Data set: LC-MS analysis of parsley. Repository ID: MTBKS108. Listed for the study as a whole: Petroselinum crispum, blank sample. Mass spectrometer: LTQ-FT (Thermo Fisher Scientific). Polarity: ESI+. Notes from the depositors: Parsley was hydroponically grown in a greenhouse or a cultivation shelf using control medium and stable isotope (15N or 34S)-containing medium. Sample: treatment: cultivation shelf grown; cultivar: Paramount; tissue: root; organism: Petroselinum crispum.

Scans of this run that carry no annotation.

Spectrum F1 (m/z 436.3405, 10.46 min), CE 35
m/z 337.3440 ... 2 | 391.0710 ... 100 | 412.9598 ... 6 | 413.6747 ... 2 | 418.2723 ... 3 | 421.8138 ... 2.

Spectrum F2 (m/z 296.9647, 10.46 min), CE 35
m/z 183.0168 ... 6 | 251.1469 ... 14 | 255.8271 ... 100 | 273.7501 ... 4 | 276.0735 ... 6 | 279.1501 ... 7 | 281.0399 ... 91 | 284.9744 ... 5 | 288.1798 ... 2.

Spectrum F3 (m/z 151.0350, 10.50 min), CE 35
m/z 88.9519 ... 9 | 123.0589 ... 4 | 127.8780 ... 100 | 132.9841 ... 11.

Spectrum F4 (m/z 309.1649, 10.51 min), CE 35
m/z 127.0503 ... 3 | 147.0624 ... 3 | 210.9654 ... 3 | 225.1497 ... 19 | 267.9468 ... 2 | 273.1066 ... 27 | 288.2556 ... 6 | 291.1736 ... 100.

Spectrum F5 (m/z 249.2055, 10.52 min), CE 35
m/z 100.9550 ... 12 | 114.9447 ... 27 | 116.9092 ... 19 | 136.9604 ... 5 | 159.1474 ... 5 | 172.9748 ... 100 | 188.9866 ... 4 | 192.8902 ... 9 | 195.1875 ... 3 | 202.9162 ... 38 | 208.0854 ... 8 | 227.9589 ... 5 | 230.8820 ... 34 | 237.1091 ... 7.

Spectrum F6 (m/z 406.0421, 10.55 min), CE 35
m/z 347.0250 ... 17 | 359.7298 ... 38 | 364.8277 ... 40 | 382.8590 ... 13 | 385.0893 ... 100 | 388.1629 ... 97 | 394.0364 ... 10.

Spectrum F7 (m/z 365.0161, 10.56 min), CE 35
m/z 147.0650 ... 3 | 267.0829 ... 100.

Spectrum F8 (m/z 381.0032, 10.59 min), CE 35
m/z 147.0470 ... 4 | 282.9902 ... 100 | 296.8775 ... 2 | 334.8694 ... 6.

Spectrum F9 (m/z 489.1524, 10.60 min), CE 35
m/z 214.9768 ... 4 | 293.1475 ... 10 | 350.8660 ... 15 | 353.0461 ... 7 | 356.2514 ... 3 | 391.1065 ... 100 | 406.9017 ... 3 | 409.3702 ... 4 | 443.1293 ... 3 | 447.9665 ... 9 | 465.0732 ... 3.

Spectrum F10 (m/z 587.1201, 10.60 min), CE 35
m/z 331.3384 ... 3 | 441.0528 ... 20 | 452.0923 ... 4 | 486.9613 ... 4 | 488.8746 ... 100 | 490.6978 ... 4 | 507.0244 ... 3 | 540.5632 ... 3 | 541.2554 ... 2 | 545.6259 ... 17 | 563.4470 ... 4 | 568.1400 ... 4.

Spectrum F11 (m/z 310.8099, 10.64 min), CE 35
m/z 174.8504 ... 64 | 212.7894 ... 100 | 292.5088 ... 4.

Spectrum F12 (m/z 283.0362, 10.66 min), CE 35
m/z 146.9593 ... 23 | 185.0347 ... 100 | 214.8236 ... 63 | 265.2126 ... 5 | 265.9982 ... 3 | 267.0752 ... 9.

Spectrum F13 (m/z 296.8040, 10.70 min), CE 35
m/z 176.8798 ... 2 | 212.7997 ... 100.

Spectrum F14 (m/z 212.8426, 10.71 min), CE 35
m/z 88.0665 ... 55 | 125.0321 ... 41 | 127.1342 ... 37 | 152.0087 ... 48 | 157.0123 ... 73 | 166.9405 ... 100 | 169.0390 ... 30 | 183.9645 ... 37 | 184.9025 ... 75.

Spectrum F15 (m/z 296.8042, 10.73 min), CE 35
m/z 212.8011 ... 100.

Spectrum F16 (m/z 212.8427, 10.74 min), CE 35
m/z 132.8825 ... 36 | 152.9227 ... 47 | 157.0346 ... 38 | 169.0594 ... 44 | 195.0454 ... 100.

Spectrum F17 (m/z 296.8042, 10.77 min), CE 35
m/z 212.8194 ... 100.

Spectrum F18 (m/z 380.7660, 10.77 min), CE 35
m/z 212.8923 ... 8 | 296.7593 ... 100.

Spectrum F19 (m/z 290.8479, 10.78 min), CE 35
m/z 122.8215 ... 2 | 206.7885 ... 100.

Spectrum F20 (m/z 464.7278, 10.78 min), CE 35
m/z 380.7216 ... 100.

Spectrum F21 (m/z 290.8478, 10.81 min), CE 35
m/z 122.8910 ... 2 | 206.7915 ... 100.

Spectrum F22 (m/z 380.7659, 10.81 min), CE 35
m/z 212.8790 ... 6 | 296.7592 ... 100.

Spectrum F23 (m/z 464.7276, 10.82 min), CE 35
m/z 380.7536 ... 100.

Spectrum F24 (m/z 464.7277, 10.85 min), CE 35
m/z 380.8576 ... 100.

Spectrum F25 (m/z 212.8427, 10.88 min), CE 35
m/z 126.9014 ... 100.

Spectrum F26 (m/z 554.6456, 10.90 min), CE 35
m/z 470.6778 ... 100 | 512.7648 ... 2.

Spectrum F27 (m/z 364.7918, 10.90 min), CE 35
m/z 212.7982 ... 23 | 280.8638 ... 100 | 296.7683 ... 44.

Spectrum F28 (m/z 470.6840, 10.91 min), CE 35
m/z 386.7444 ... 100.

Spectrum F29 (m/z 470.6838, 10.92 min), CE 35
m/z 386.8311 ... 100.

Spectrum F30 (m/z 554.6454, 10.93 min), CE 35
m/z 470.6848 ... 100 | 512.6983 ... 2.

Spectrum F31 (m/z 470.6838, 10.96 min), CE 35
m/z 386.8642 ... 100.

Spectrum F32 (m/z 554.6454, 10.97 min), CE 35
m/z 470.7128 ... 100 | 512.7582 ... 3.

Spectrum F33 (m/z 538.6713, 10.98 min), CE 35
m/z 454.7369 ... 100 | 470.8020 ... 7.

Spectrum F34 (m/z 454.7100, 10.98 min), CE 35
m/z 370.8546 ... 100 | 386.8901 ... 19.

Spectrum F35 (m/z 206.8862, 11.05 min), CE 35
m/z 122.7905 ... 100.

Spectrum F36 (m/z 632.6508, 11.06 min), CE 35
m/z 380.8231 ... 6 | 548.5200 ... 100.

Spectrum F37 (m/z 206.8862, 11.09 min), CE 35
m/z 113.1237 ... 47 | 161.1755 ... 100 | 162.0569 ... 60 | 188.0220 ... 73.

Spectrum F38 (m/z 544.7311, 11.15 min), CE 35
m/z 290.7919 ... 5 | 292.7308 ... 6 | 374.7394 ... 2 | 376.8087 ... 4 | 460.4711 ... 100.

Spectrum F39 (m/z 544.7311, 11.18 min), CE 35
m/z 290.8482 ... 8 | 292.6974 ... 8 | 374.7182 ... 3 | 376.1833 ... 3 | 376.8527 ... 4 | 458.6685 ... 26 | 459.9826 ... 38 | 460.6704 ... 100.

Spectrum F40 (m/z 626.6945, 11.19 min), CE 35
m/z 458.5007 ... 16 | 520.2956 ... 4 | 542.4959 ... 100 | 580.6828 ... 3.

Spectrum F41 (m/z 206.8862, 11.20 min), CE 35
m/z 122.7820 ... 100.

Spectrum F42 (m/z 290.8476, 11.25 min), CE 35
m/z 122.9284 ... 2 | 206.8031 ... 100.

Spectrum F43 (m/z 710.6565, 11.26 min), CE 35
m/z 290.9305 ... 3 | 374.7113 ... 2 | 458.5397 ... 17 | 542.5037 ... 100 | 604.5787 ... 3 | 624.7435 ... 2 | 625.9615 ... 22 | 626.7112 ... 28 | 646.6821 ... 3 | 663.7189 ... 12 | 664.6135 ... 8.

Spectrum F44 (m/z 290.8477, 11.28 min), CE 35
m/z 122.9087 ... 2 | 206.8119 ... 100.

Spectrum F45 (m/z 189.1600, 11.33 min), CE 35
m/z 59.9879 ... 20 | 83.8993 ... 8 | 129.9537 ... 100.

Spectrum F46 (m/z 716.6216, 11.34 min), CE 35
m/z 548.5428 ... 5 | 586.5611 ... 7 | 631.9124 ... 6 | 632.5724 ... 49 | 670.0389 ... 11 | 670.6436 ... 100 | 692.5518 ... 3.

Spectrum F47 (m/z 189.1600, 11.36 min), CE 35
m/z 59.8884 ... 20 | 83.9104 ... 8 | 129.9502 ... 100.

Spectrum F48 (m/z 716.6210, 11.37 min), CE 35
m/z 547.9000 ... 2 | 548.6298 ... 5 | 586.5093 ... 5 | 632.4818 ... 50 | 670.5577 ... 100.

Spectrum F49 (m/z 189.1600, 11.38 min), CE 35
m/z 59.8597 ... 20 | 83.8898 ... 7 | 129.9865 ... 100.

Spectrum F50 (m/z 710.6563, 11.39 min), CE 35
m/z 290.8030 ... 2 | 458.6962 ... 22 | 542.5165 ... 100 | 624.3138 ... 2 | 625.9329 ... 14 | 626.6849 ... 40 | 663.7290 ... 19 | 664.5576 ... 6.

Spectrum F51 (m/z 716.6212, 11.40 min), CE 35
m/z 547.6061 ... 2 | 548.6276 ... 5 | 586.6279 ... 7 | 631.7750 ... 13 | 632.5439 ... 44 | 670.4799 ... 100.

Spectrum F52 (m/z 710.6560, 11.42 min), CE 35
m/z 290.8455 ... 3 | 542.5903 ... 100 | 624.8496 ... 2 | 626.3911 ... 37 | 663.7729 ... 6 | 664.5536 ... 2 | 687.0736 ... 2.

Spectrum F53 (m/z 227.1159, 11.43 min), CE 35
m/z 167.9865 ... 100 | 210.0665 ... 5.

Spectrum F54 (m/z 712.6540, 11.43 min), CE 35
m/z 291.0068 ... 4 | 460.3776 ... 32 | 538.1906 ... 7 | 542.6425 ... 56 | 543.7910 ... 50 | 544.6856 ... 100 | 556.4299 ... 3 | 626.2878 ... 6 | 627.6207 ... 27 | 628.5632 ... 52 | 665.8568 ... 14 | 666.8020 ... 3 | 689.3430 ... 5.

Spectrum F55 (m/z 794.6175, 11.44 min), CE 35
m/z 290.8473 ... 4 | 542.4708 ... 100 | 626.4044 ... 63 | 709.7957 ... 14 | 710.4136 ... 76 | 747.8674 ... 8 | 748.7001 ... 2.

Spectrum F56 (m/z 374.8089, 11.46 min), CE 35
m/z 204.9296 ... 5 | 212.8492 ... 3 | 232.0512 ... 15 | 254.9073 ... 4 | 259.0318 ... 3 | 288.9222 ... 2 | 290.8188 ... 100 | 315.0872 ... 4 | 328.9760 ... 6 | 357.8407 ... 4.

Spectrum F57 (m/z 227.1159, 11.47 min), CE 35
m/z 168.0223 ... 100 | 209.2077 ... 2 | 210.0305 ... 14.

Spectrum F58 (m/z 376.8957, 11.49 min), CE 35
m/z 189.0434 ... 26 | 206.9591 ... 3 | 209.0233 ... 5 | 262.2720 ... 3 | 292.8677 ... 100 | 317.2368 ... 3 | 325.1033 ... 2 | 359.0831 ... 3.

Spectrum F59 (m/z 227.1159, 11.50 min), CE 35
m/z 167.9765 ... 100 | 180.9122 ... 4 | 209.9245 ... 29.

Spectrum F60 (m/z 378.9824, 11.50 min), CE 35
m/z 208.9232 ... 100.

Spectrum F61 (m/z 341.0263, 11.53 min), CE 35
m/z 208.9245 ... 100 | 212.9088 ... 3 | 295.0740 ... 2 | 322.1291 ... 3 | 323.0456 ... 7 | 324.1134 ... 4.

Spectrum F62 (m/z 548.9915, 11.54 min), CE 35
m/z 209.0118 ... 5 | 318.0594 ... 2 | 379.0276 ... 100 | 415.9118 ... 7 | 416.9578 ... 2 | 449.7922 ... 9 | 450.9674 ... 3.

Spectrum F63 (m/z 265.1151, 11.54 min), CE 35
m/z 121.9493 ... 100 | 132.9997 ... 4 | 144.0461 ... 49 | 155.9892 ... 7.

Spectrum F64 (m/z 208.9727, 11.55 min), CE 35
m/z 190.9289 ... 60 | 191.8442 ... 100.

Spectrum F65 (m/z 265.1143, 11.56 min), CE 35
m/z 121.9206 ... 100 | 133.0042 ... 11 | 143.9329 ... 52 | 156.0147 ... 7.

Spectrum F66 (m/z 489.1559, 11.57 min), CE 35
m/z 227.1669 ... 4 | 269.1145 ... 5 | 312.2031 ... 55 | 313.1223 ... 100 | 319.1853 ... 5 | 357.0339 ... 80 | 358.0800 ... 39 | 374.3027 ... 6 | 391.1519 ... 5 | 396.8336 ... 7 | 418.2823 ... 8 | 471.2395 ... 5 | 471.8686 ... 4 | 472.4976 ... 5.

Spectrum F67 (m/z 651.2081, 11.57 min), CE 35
m/z 303.0634 ... 5 | 320.9734 ... 100 | 324.1890 ... 13 | 325.0060 ... 44 | 339.0591 ... 64 | 356.8760 ... 20 | 457.3083 ... 8 | 470.8753 ... 9 | 500.8263 ... 22 | 518.1950 ... 22 | 518.9598 ... 74 | 553.0159 ... 22 | 562.7184 ... 4 | 633.0558 ... 7.

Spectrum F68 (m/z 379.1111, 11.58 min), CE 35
m/z 132.9364 ... 28 | 208.9947 ... 100 | 217.0314 ... 4 | 246.9621 ... 90 | 361.0671 ... 21.

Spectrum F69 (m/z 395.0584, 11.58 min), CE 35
m/z 132.9265 ... 3 | 232.9962 ... 3 | 266.1521 ... 31 | 377.1709 ... 100.

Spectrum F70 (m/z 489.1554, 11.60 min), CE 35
m/z 258.8136 ... 10 | 297.0970 ... 8 | 312.1183 ... 64 | 313.1330 ... 100 | 357.1030 ... 41 | 358.0182 ... 61 | 369.0866 ... 15 | 374.3967 ... 24 | 375.3028 ... 12 | 471.3078 ... 28 | 472.2541 ... 44 | 473.2482 ... 7.

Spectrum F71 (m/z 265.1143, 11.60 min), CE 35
m/z 121.9245 ... 100 | 132.8985 ... 10 | 143.9526 ... 50 | 155.9130 ... 6.

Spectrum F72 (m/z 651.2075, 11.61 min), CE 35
m/z 321.0934 ... 97 | 324.9162 ... 65 | 338.8339 ... 83 | 356.9393 ... 10 | 457.3077 ... 5 | 474.0786 ... 11 | 475.0304 ... 8 | 501.0361 ... 9 | 503.7119 ... 5 | 505.0421 ... 12 | 517.9158 ... 22 | 519.0334 ... 100 | 553.0328 ... 12 | 633.2650 ... 7.

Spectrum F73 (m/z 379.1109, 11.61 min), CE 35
m/z 133.0133 ... 30 | 208.9646 ... 33 | 217.1411 ... 8 | 247.0062 ... 100 | 361.2102 ... 33.

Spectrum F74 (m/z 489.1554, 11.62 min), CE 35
m/z 314.2582 ... 39 | 344.1630 ... 59 | 357.0170 ... 15 | 358.2846 ... 14 | 359.1459 ... 25 | 439.8414 ... 15 | 444.2658 ... 23 | 445.9459 ... 17 | 459.3909 ... 18 | 472.3629 ... 38 | 473.2787 ... 100.

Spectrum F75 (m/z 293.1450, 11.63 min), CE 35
m/z 129.9617 ... 4 | 146.9434 ... 100 | 263.0227 ... 5 | 275.1161 ... 13.

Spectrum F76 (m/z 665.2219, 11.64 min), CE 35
m/z 323.2960 ... 8 | 469.8179 ... 8 | 474.1159 ... 22 | 488.1088 ... 45 | 489.1047 ... 6 | 515.0316 ... 14 | 518.1617 ... 54 | 519.0654 ... 75 | 532.0923 ... 16 | 533.1562 ... 100 | 542.0449 ... 8 | 566.6385 ... 7 | 605.4630 ... 6 | 647.6314 ... 15.

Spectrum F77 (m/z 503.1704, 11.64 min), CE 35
m/z 266.9395 ... 62 | 291.9128 ... 62 | 323.0744 ... 68 | 327.0397 ... 68 | 348.2466 ... 49 | 356.0836 ... 81 | 414.9640 ... 61 | 456.9817 ... 74 | 468.3669 ... 68 | 485.0828 ... 68 | 486.0331 ... 100.

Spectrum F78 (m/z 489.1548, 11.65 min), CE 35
m/z 258.8293 ... 71 | 301.2476 ... 54 | 313.1897 ... 70 | 374.3526 ... 31 | 391.2987 ... 39 | 433.0915 ... 39 | 471.3969 ... 100.

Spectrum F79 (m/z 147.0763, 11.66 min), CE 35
m/z 129.9084 ... 100.

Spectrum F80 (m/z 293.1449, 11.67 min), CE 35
m/z 129.9583 ... 5 | 146.9051 ... 100 | 275.0631 ... 5.

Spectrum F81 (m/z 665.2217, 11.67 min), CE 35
m/z 217.0122 ... 7 | 231.0042 ... 12 | 489.5864 ... 10 | 500.5974 ... 8 | 501.2642 ... 10 | 518.0771 ... 47 | 519.1685 ... 100 | 531.3715 ... 8 | 532.2708 ... 6 | 533.0596 ... 19 | 566.9972 ... 18 | 570.2602 ... 10 | 576.6553 ... 8 | 647.2144 ... 13.

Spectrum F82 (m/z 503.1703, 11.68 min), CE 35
m/z 322.0912 ... 66 | 351.8538 ... 59 | 356.8341 ... 52 | 371.0670 ... 73 | 483.3700 ... 87 | 486.2749 ... 100.

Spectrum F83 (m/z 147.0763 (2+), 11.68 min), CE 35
m/z 129.8947 ... 100.

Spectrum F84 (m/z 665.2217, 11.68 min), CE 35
m/z 441.9946 ... 14 | 499.2616 ... 16 | 502.1312 ... 14 | 520.0828 ... 100 | 568.1093 ... 10.

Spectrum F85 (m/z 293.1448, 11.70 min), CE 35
m/z 130.0278 ... 4 | 146.9215 ... 100.

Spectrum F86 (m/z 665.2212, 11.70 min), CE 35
m/z 306.8743 ... 6 | 321.0355 ... 4 | 323.2639 ... 5 | 454.9279 ... 7 | 488.2490 ... 8 | 517.1858 ... 9 | 519.2059 ... 100 | 566.3571 ... 59 | 567.1884 ... 30 | 591.1561 ... 16.

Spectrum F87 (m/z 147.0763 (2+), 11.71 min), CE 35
m/z 129.9303 ... 100.

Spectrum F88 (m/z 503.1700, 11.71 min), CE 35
m/z 339.8976 ... 29 | 356.9874 ... 92 | 429.1933 ... 37 | 485.2629 ... 100.

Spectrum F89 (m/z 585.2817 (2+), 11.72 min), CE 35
m/z 423.4733 ... 85 | 487.2107 ... 100 | 567.0491 ... 50.

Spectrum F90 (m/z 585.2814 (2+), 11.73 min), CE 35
m/z 401.1293 ... 58 | 439.1901 ... 86 | 487.5339 ... 100 | 567.1589 ... 64.

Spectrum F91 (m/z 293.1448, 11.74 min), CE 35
m/z 129.9122 ... 9 | 131.9772 ... 17 | 147.0502 ... 100 | 148.0084 ... 99 | 234.2827 ... 5 | 234.9919 ... 8 | 259.2040 ... 3 | 275.2895 ... 7 | 276.1718 ... 17 | 276.9565 ... 4.
